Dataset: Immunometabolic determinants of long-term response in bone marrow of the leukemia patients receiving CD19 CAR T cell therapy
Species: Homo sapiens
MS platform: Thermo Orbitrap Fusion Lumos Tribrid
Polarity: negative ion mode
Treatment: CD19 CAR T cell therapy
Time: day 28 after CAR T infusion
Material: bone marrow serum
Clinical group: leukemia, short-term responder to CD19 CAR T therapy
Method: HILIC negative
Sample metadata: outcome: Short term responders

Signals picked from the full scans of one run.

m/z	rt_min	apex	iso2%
313.1195	5.78	7.5e4	-
112.9904	5.78	6.6e4	-
269.1507	5.79	4.3e5	-
610.3245	5.79	2.3e5	-
217.0030	5.79	6.0e5	-
172.9579	5.79	5.3e5	-
234.9758	5.79	1.3e5	-
193.0618	5.79	9.8e4	-
138.0309	5.79	7.2e4	-
305.0600	5.79	7.1e4	-
174.9542	5.79	6.3e4	-
173.9575	5.79	6.1e4	-
196.9943	5.80	2.7e5	-
154.0371	5.80	2.4e5	-
583.2570	5.80	2.3e5	-
111.0312	5.80	1.7e5	-
154.9474	5.80	1.7e5	-
221.0308	5.80	7.1e4	-
254.9610	5.80	6.5e4	-
310.1873	5.81	1.6e5	-
266.1609	5.81	1.4e5	-
269.1355	5.81	8.6e4	-
295.1147	5.81	8.4e4	-
188.0353	5.82	3.2e5	-
190.0544	5.82	2.9e5	-
144.0454	5.82	2.7e5	-
112.9891	5.82	1.4e5	-
465.2498	5.82	7.5e4	-
530.3103	5.82	7.1e4	-
147.0663	5.82	7.0e4	-
119.0169	5.83	6.9e5	-
185.0431	5.83	4.6e5	-
188.0177	5.83	1.5e5	-
166.0179	5.84	1.7e5	-
261.0292	5.84	1.2e5	-
96.9763	5.84	8.1e4	-
73.0294	5.85	7.8e5	-
208.9346	5.85	4.2e5	-
146.9659	5.85	2.4e5	-
114.9340	5.85	1.9e5	-
210.9316	5.85	1.7e5	-
160.9987	5.85	1.2e5	-
255.1140	5.85	8.2e4	-
250.9816	5.85	7.5e4	-
117.9286	5.86	4.3e5	-
125.8999	5.86	6.4e4	-
249.0881	5.87	2.2e5	-
119.9469	5.87	2.0e5	-
236.9529	5.87	1.8e5	-
239.0093	5.87	1.0e5	-
216.8537	5.87	9.4e4	-
161.9136	5.87	9.2e4	-
174.8871	5.87	6.8e4	-
213.8798	5.87	6.5e4	-
121.9440	5.87	6.3e4	-
124.9914	5.87	9.4e5	5
263.9498	5.87	7.0e5	33
176.0387	5.87	6.6e5	-
194.9059	5.87	5.3e5	-
170.8332	5.87	2.9e5	-
160.9356	5.87	2.5e5	-
227.0441	5.87	2.5e5	-
213.0171	5.87	2.0e5	-
164.8392	5.87	2.0e5	-
168.8363	5.87	1.9e5	-
201.8021	5.87	1.8e5	-
172.8305	5.87	1.4e5	-
215.0327	5.87	1.3e5	-
199.0379	5.87	1.1e5	-
329.1526	5.87	1.1e5	-
214.9964	5.87	1.0e5	-
238.9129	5.87	1.0e5	-
185.0222	5.87	1.0e5	-
152.8837	5.87	9.4e4	-
200.0331	5.87	9.3e4	-
150.8866	5.87	9.2e4	-
225.0517	5.87	8.9e4	-
201.0260	5.87	8.1e4	-
192.0303	5.87	7.9e4	-
229.0411	5.87	7.6e4	-
215.0142	5.87	7.2e4	-
193.8154	5.87	7.1e4	-
79.9573	5.87	6.8e4	-
172.8425	5.87	6.2e4	-
158.0208	5.87	6.0e4	-
94.9251	5.88	1.0e6	-
132.9002	5.88	7.7e5	-
507.2238	5.88	7.2e5	-
153.8686	5.88	6.1e5	-
155.8657	5.88	3.9e5	-
146.8667	5.88	3.6e5	-
144.8697	5.88	3.5e5	-
469.1622	5.88	3.0e5	-
239.9054	5.88	2.6e5	-
279.0987	5.88	2.2e5	-
162.8425	5.88	2.2e5	-
223.0288	5.88	2.1e5	-
225.0260	5.88	1.9e5	-
241.9025	5.88	1.8e5	-
96.9221	5.88	1.8e5	-
